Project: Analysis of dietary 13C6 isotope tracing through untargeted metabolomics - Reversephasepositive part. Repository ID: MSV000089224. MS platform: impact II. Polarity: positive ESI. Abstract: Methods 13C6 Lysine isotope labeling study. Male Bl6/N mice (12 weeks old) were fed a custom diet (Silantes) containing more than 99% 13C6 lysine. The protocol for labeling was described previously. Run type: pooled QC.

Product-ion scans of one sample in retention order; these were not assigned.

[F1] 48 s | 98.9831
98.9832 | 100; 62.9620 | 75; 80.9725 | 63; 46.9677 | 20; 97.0277 | 5

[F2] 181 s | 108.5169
87.0034 | 100; 77.9979 | 60; 55.9334 | 25; 57.9337 | 25; 81.9363 | 21; 82.9953 | 20; 72.9365 | 16; 88.0029 | 15; 96.0089 | 12; 78.9972 | 12; 97.0082 | 10; 95.9528 | 8; 86.0053 | 8; 99.9463 | 7; 68.9917 | 7; 76.9994 | 6; 59.9295 | 5

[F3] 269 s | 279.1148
279.1138 | 100; 195.9102 | 21; 213.9216 | 16; 130.0310 | 12; 178.9194 | 7; 133.9108 | 6; 96.0447 | 5; 132.9030 | 5; 236.9401 | 4

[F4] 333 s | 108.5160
87.0033 | 100; 77.9979 | 62; 88.0032 | 59; 57.9339 | 44; 82.9953 | 35; 78.9975 | 32; 55.9333 | 26; 81.9363 | 25; 97.0087 | 23; 72.9357 | 21; 68.9926 | 17; 97.9983 | 13; 89.0009 | 12; 99.9472 | 11; 96.0078 | 10; 83.9968 | 10; 74.9969 | 8; 77.0010 | 7; 79.9956 | 6; 86.0050 | 5; 65.9920 | 5; 93.0007 | 4; 98.9606 | 4; 56.9641 | 4; 70.9408 | 4; 95.0120 | 4; 84.9444 | 3

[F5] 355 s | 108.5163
87.0028 | 100; 88.0033 | 60; 57.9339 | 60; 77.9980 | 47; 82.9954 | 33; 78.9978 | 31; 81.9368 | 27; 55.9335 | 27; 97.0081 | 27; 72.9359 | 24; 83.9963 | 15; 96.0085 | 13; 97.9993 | 10; 77.0005 | 10; 99.9475 | 8; 68.9915 | 8; 89.0015 | 7; 79.9967 | 7; 98.9612 | 6; 93.0008 | 6; 97.9528 | 5; 86.0057 | 5; 59.9291 | 5; 106.0135 | 4; 65.9916 | 4; 84.9928 | 4

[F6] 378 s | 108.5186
87.0031 | 100; 88.0033 | 82; 57.9341 | 77; 77.9973 | 60; 78.9984 | 55; 97.0086 | 44; 83.9966 | 29; 55.9333 | 26; 97.9997 | 21; 82.9959 | 20; 81.9360 | 19; 96.0090 | 18; 72.9361 | 14; 68.9925 | 12; 93.0016 | 11; 98.9592 | 10; 99.9470 | 8; 74.9965 | 7; 79.9951 | 7; 84.9448 | 7; 89.0020 | 6; 106.0139 | 6; 56.9637 | 5; 86.0060 | 5; 77.0002 | 4; 65.9920 | 4

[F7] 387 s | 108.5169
88.0032 | 100; 87.0030 | 100; 77.9979 | 83; 57.9337 | 75; 78.9981 | 75; 97.0086 | 46; 55.9335 | 34; 82.9956 | 30; 98.0000 | 28; 96.0082 | 24; 72.9359 | 22; 83.9958 | 19; 68.9916 | 19; 81.9358 | 14; 99.9458 | 13; 89.0006 | 11; 59.9288 | 9; 77.0001 | 8; 74.9977 | 8; 93.0025 | 7; 86.0055 | 6; 80.9403 | 6; 54.9362 | 5; 98.9594 | 5; 100.9427 | 4; 69.9921 | 4; 97.9523 | 4

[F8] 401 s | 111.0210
88.0033 | 100; 57.9338 | 75; 87.0033 | 60; 78.9982 | 58; 97.0086 | 41; 89.0013 | 38; 77.9980 | 32; 79.9959 | 28; 97.9995 | 24; 83.9961 | 22; 59.9293 | 22; 72.9358 | 19; 55.9337 | 19; 81.9364 | 13; 82.9946 | 12; 99.9466 | 8; 106.0132 | 7; 93.0015 | 7; 84.9928 | 6; 90.0001 | 6; 96.0089 | 6; 68.9931 | 6; 93.9988 | 4; 98.9973 | 4; 70.9899 | 4; 98.9600 | 4; 86.0044 | 4; 61.9266 | 4; 90.9476 | 3; 54.9363 | 3; 70.9411 | 3; 71.9403 | 3

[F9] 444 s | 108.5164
88.0033 | 100; 78.9979 | 82; 57.9339 | 79; 97.0086 | 61; 87.0028 | 49; 97.9992 | 39; 83.9958 | 27; 77.9980 | 27; 55.9333 | 17; 89.0015 | 14; 72.9364 | 12; 82.9954 | 10; 93.0012 | 9; 81.9366 | 9; 79.9960 | 7; 106.0137 | 7; 98.9603 | 6; 99.9474 | 6; 59.9289 | 6; 69.9932 | 5; 98.9969 | 5; 96.0088 | 5; 84.9928 | 5; 83.9360 | 5; 65.9909 | 4; 84.9449 | 4; 70.9887 | 4

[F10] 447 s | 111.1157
88.0034 | 100; 57.9339 | 76; 78.9978 | 59; 97.0088 | 48; 89.0011 | 31; 59.9293 | 30; 87.0029 | 30; 98.0004 | 28; 83.9958 | 23; 77.9980 | 19; 79.9958 | 13; 55.9335 | 11; 93.0015 | 11; 84.9940 | 10; 72.9360 | 9; 98.9973 | 7; 81.9364 | 7; 98.9605 | 6; 82.9956 | 6; 96.0080 | 6; 61.9269 | 6; 90.0005 | 5; 74.9366 | 5; 80.9951 | 4; 106.0141 | 4; 99.9474 | 4; 80.9396 | 3; 86.0060 | 3

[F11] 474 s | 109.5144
88.0032 | 100; 57.9338 | 63; 78.9978 | 57; 97.0085 | 38; 89.0010 | 33; 83.9955 | 25; 59.9293 | 23; 97.9996 | 23; 87.0029 | 17; 79.9959 | 16; 77.9983 | 13; 84.9933 | 9; 98.9602 | 7; 55.9333 | 6; 106.0142 | 5; 72.9361 | 5; 69.9925 | 4; 82.9958 | 4; 98.9959 | 4; 84.9448 | 3; 81.9359 | 3; 80.9398 | 3; 93.9996 | 3; 93.0007 | 3

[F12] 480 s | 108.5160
88.0031 | 100; 78.9979 | 72; 57.9336 | 38; 97.0084 | 36; 83.9958 | 27; 97.9989 | 23; 87.0028 | 13; 77.9977 | 12; 93.0011 | 11; 89.0009 | 8; 82.9954 | 6; 106.0141 | 6; 79.9953 | 6; 98.9598 | 5; 59.9289 | 5; 69.9925 | 4; 84.9446 | 4; 65.9910 | 4; 81.9363 | 4; 68.9924 | 3; 72.9358 | 3; 55.9330 | 3

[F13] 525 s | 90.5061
57.9338 | 100; 59.9291 | 29; 88.0029 | 12; 71.9388 | 9; 83.9938 | 9; 89.0018 | 9; 84.9452 | 8; 55.9335 | 8; 65.9912 | 7; 74.9955 | 6; 74.9358 | 6; 72.9362 | 6; 78.9967 | 6

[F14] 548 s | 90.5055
57.9339 | 100; 59.9296 | 26; 74.9971 | 13; 78.9987 | 12; 65.9912 | 8; 84.9456 | 7; 74.9368 | 5; 88.0038 | 5

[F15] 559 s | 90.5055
57.9335 | 100; 59.9285 | 21; 88.0028 | 11; 83.9959 | 7; 78.9984 | 7; 71.9397 | 7; 77.9982 | 6; 55.9335 | 6; 70.9889 | 5; 74.9365 | 5

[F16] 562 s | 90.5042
57.9338 | 100; 59.9294 | 26; 78.9987 | 21; 88.0036 | 19; 80.9402 | 9; 89.0005 | 7; 61.9272 | 6

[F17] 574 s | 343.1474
105.0320 | 100; 163.0735 | 94; 164.0760 | 14; 77.0374 | 13; 75.0238 | 8; 286.2173 | 4

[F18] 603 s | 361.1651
163.0732 | 100; 105.0324 | 81; 164.0777 | 12; 106.0363 | 7; 46.0642 | 4; 77.0372 | 4

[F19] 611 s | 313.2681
149.0581 | 100; 105.0321 | 57; 77.0373 | 11; 150.0610 | 6; 91.0528 | 4

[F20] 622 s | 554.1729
371.0988 | 100; 223.0611 | 78; 73.0458 | 54; 207.0300 | 49; 372.0994 | 40; 281.0477 | 34; 225.0406 | 27; 266.9969 | 26; 355.0659 | 21; 373.0962 | 20; 297.0792 | 18; 285.0067 | 17; 299.0589 | 17; 224.0628 | 14; 208.0286 | 8; 226.0422 | 7; 357.0667 | 7; 356.0693 | 6; 282.0475 | 6; 147.0640 | 5; 149.0439 | 5; 300.0566 | 5; 298.0765 | 5; 267.9960 | 4; 268.9900 | 4; 227.0376 | 4; 445.1157 | 4; 209.0253 | 3; 265.0160 | 3; 283.0478 | 3; 74.0447 | 3

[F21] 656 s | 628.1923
371.0983 | 100; 223.0611 | 62; 73.0455 | 52; 281.0487 | 30; 372.0988 | 25; 355.0675 | 25; 266.9965 | 23; 207.0308 | 21; 299.0594 | 18; 225.0414 | 16; 285.0070 | 16; 445.1176 | 16; 297.0794 | 15; 373.0974 | 12; 149.0431 | 10; 356.0690 | 9; 224.0616 | 8; 341.0156 | 8; 446.1169 | 7; 267.9981 | 7; 147.0637 | 7; 282.0484 | 5; 429.0867 | 5; 286.0092 | 5; 447.1140 | 5; 357.0656 | 4; 283.0493 | 4; 91.0565 | 4; 359.0257 | 4; 342.0182 | 4; 268.9948 | 3

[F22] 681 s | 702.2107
371.0988 | 100; 223.0612 | 75; 73.0459 | 60; 355.0672 | 59; 445.1172 | 53; 281.0498 | 46; 266.9964 | 36; 297.0808 | 33; 372.0991 | 31; 341.0158 | 25; 299.0582 | 24; 285.0073 | 22; 429.0864 | 20; 446.1176 | 19; 184.0713 | 19; 147.0640 | 17; 224.0620 | 16; 225.0422 | 16; 356.0684 | 16; 149.0434 | 14; 207.0305 | 14; 282.0502 | 13; 373.0956 | 13; 359.0254 | 11; 298.0812 | 11; 167.0540 | 9; 430.0857 | 8; 447.1129 | 8; 315.0917 | 7; 702.2100 | 7; 91.0564 | 5; 300.0610 | 5; 283.0466 | 5; 286.0092 | 5; 267.9955 | 5; 431.0851 | 5

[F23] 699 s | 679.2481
365.1334 | 100; 337.1020 | 46; 366.1362 | 20; 338.1045 | 10

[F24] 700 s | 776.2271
371.0980 | 100; 355.0678 | 85; 223.0619 | 56; 73.0457 | 44; 281.0488 | 40; 445.1165 | 35; 341.0170 | 31; 266.9965 | 30; 299.0591 | 26; 372.0976 | 26; 776.2255 | 24; 297.0812 | 23; 147.0636 | 22; 356.0674 | 21; 149.0432 | 19; 285.0062 | 15; 373.0975 | 15; 359.0270 | 14; 446.1178 | 13; 207.0305 | 12; 389.1098 | 12; 224.0623 | 10; 357.0672 | 10; 429.0849 | 10; 167.0539 | 9; 225.0421 | 9; 519.1346 | 9; 282.0479 | 8; 503.1040 | 8; 741.1923 | 8; 298.0814 | 8; 267.9993 | 7; 342.0164 | 7; 504.1066 | 6; 300.0637 | 5; 315.0892 | 5

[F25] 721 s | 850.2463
355.0682 | 100; 371.0986 | 70; 850.2477 | 42; 223.0615 | 34; 281.0487 | 31; 341.0128 | 28; 73.0461 | 27; 266.9975 | 26; 445.1183 | 24; 372.0994 | 19; 297.0804 | 18; 356.0666 | 18; 299.0578 | 17; 357.0647 | 17; 147.0650 | 15; 429.0871 | 15; 359.0266 | 13; 285.0081 | 12; 167.0545 | 9; 360.0252 | 9; 149.0439 | 9; 282.0495 | 9; 816.2144 | 9; 430.0891 | 9; 343.0183 | 9; 207.0317 | 8; 91.0555 | 7; 415.0354 | 7; 225.0390 | 7; 224.0627 | 7; 300.0595 | 7; 815.2127 | 7; 342.0148 | 6; 519.1340 | 6; 225.0605 | 6; 268.0004 | 6

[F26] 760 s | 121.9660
42.0330 | 100; 77.0372 | 17; 83.0589 | 12; 62.9283 | 8

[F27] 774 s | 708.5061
365.1333 | 100; 366.1342 | 15; 495.2631 | 12; 708.5070 | 5

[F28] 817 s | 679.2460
365.1333 | 100; 337.1025 | 49; 366.1367 | 17; 338.1059 | 9

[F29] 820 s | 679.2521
365.1332 | 100; 337.1019 | 49; 366.1364 | 18; 338.1051 | 9

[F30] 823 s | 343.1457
163.0737 | 100; 105.0322 | 75; 77.0374 | 22; 164.0762 | 12; 341.2675 | 7

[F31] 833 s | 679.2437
365.1331 | 100; 337.1023 | 48; 366.1372 | 20; 338.1048 | 9

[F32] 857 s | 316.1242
149.0580 | 100; 105.0322 | 58; 77.0375 | 22; 150.0612 | 13; 100.0745 | 5; 106.0364 | 4

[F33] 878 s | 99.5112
88.0030 | 100; 57.9339 | 70; 78.9982 | 54; 97.9997 | 36; 59.9292 | 32; 89.0007 | 31; 97.0087 | 26; 74.9354 | 24; 83.9958 | 22; 79.9954 | 14; 93.0009 | 10; 93.9988 | 10; 84.9444 | 9; 79.0169 | 7; 84.9930 | 7; 70.0115 | 7; 56.9638 | 5; 76.9313 | 5; 91.0004 | 5; 74.9967 | 5; 83.9381 | 4; 55.0399 | 4; 60.9306 | 4; 59.0727 | 4; 61.9266 | 4; 65.9914 | 3; 58.0284 | 3

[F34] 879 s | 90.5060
57.9339 | 100; 59.9293 | 36; 88.0035 | 21; 78.9978 | 11; 89.0008 | 10; 61.9267 | 7; 74.9969 | 6; 65.9911 | 5; 84.9444 | 5; 83.9973 | 4; 71.9383 | 4; 83.9371 | 4; 67.0210 | 3; 74.9358 | 3

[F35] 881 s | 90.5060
57.9339 | 100; 59.9293 | 40; 88.0034 | 27; 78.9984 | 14; 89.0016 | 10; 84.9444 | 7; 74.9371 | 6; 65.9919 | 5; 61.9269 | 4; 83.9358 | 4; 70.9894 | 3; 79.9955 | 3; 54.9369 | 3; 83.9971 | 3; 71.9387 | 3

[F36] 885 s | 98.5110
88.0031 | 100; 57.9339 | 70; 78.9978 | 44; 97.0088 | 37; 89.0017 | 37; 59.9295 | 31; 83.9961 | 20; 87.0027 | 19; 79.9956 | 19; 71.9284 | 16; 72.9363 | 14; 74.9359 | 11; 76.9327 | 11; 84.9450 | 10; 70.0109 | 10; 56.9640 | 9; 93.0017 | 8; 61.9268 | 8; 81.9357 | 8; 93.9991 | 6; 55.9329 | 6; 84.9922 | 5; 89.9903 | 5; 96.0084 | 5; 68.9939 | 5; 74.9973 | 5; 77.9966 | 5

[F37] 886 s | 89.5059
57.9340 | 100; 59.9294 | 46; 55.9336 | 27; 88.0033 | 24; 72.9364 | 22; 81.9364 | 22; 78.9985 | 19; 74.9967 | 13; 77.9977 | 13; 87.0031 | 11; 70.9904 | 11; 71.9380 | 7; 80.9396 | 7; 54.9367 | 6; 65.9918 | 6; 84.9449 | 5; 86.9410 | 5; 53.9386 | 4; 79.9960 | 4; 74.9370 | 4; 75.9874 | 4; 84.9923 | 3

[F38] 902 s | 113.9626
72.9360 | 100; 88.0034 | 82; 57.9338 | 55; 78.9979 | 54; 89.0012 | 47; 97.0085 | 36; 59.9293 | 32; 55.9335 | 31; 79.9958 | 26; 83.9957 | 26; 98.0014 | 15; 98.9977 | 12; 84.9936 | 10; 67.9338 | 10; 70.9411 | 8; 90.0002 | 8; 93.0007 | 8; 113.9631 | 7; 106.0138 | 6; 98.9607 | 6; 90.9469 | 6; 71.9284 | 5; 100.9430 | 5; 80.9944 | 5; 74.9361 | 4; 61.9272 | 4; 83.9359 | 4; 107.0117 | 4; 69.9930 | 4; 94.0001 | 4; 81.9952 | 4; 84.9436 | 3

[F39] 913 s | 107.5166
87.0030 | 100; 77.9977 | 75; 55.9335 | 36; 82.9954 | 31; 81.9363 | 27; 72.9360 | 25; 96.0083 | 17; 68.9926 | 13; 99.9469 | 11; 86.0053 | 9; 96.9989 | 6; 76.9999 | 5

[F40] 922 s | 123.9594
55.9335 | 100; 72.9360 | 57; 81.9361 | 48; 99.9466 | 34; 109.9430 | 31; 56.9634 | 9; 84.9585 | 9; 57.9339 | 9; 113.9637 | 7; 123.9564 | 5; 80.0486 | 4; 53.9385 | 4; 100.9481 | 4

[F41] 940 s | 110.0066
87.0030 | 100; 77.9978 | 56; 82.9957 | 31; 55.9334 | 26; 81.9362 | 21; 72.9360 | 19; 88.0030 | 18; 96.0085 | 18; 57.9338 | 14; 78.9980 | 13; 99.9471 | 10; 68.9924 | 10; 97.0089 | 5; 59.9296 | 5; 86.0051 | 5; 89.0003 | 5; 98.0008 | 5; 77.0004 | 5; 96.9987 | 5; 81.9984 | 4; 98.9972 | 3

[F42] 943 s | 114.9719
72.9362 | 100; 55.9335 | 43; 89.0008 | 41; 59.9293 | 22; 79.9958 | 21; 67.9343 | 20; 84.9929 | 17; 98.0064 | 16; 99.0047 | 12; 74.9375 | 9; 93.9993 | 9; 87.0025 | 9; 90.9468 | 8; 107.0103 | 8; 108.9604 | 7; 57.9340 | 7; 80.9937 | 7; 100.9433 | 6

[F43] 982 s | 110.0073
87.0028 | 100; 77.9982 | 75; 88.0036 | 36; 82.9956 | 27; 78.9987 | 26; 55.9332 | 26; 57.9336 | 25; 96.0090 | 24; 89.0016 | 19; 72.9358 | 17; 99.9474 | 16; 81.9360 | 16; 77.0006 | 10; 68.9933 | 9; 83.9963 | 6; 59.9299 | 6; 97.9514 | 5
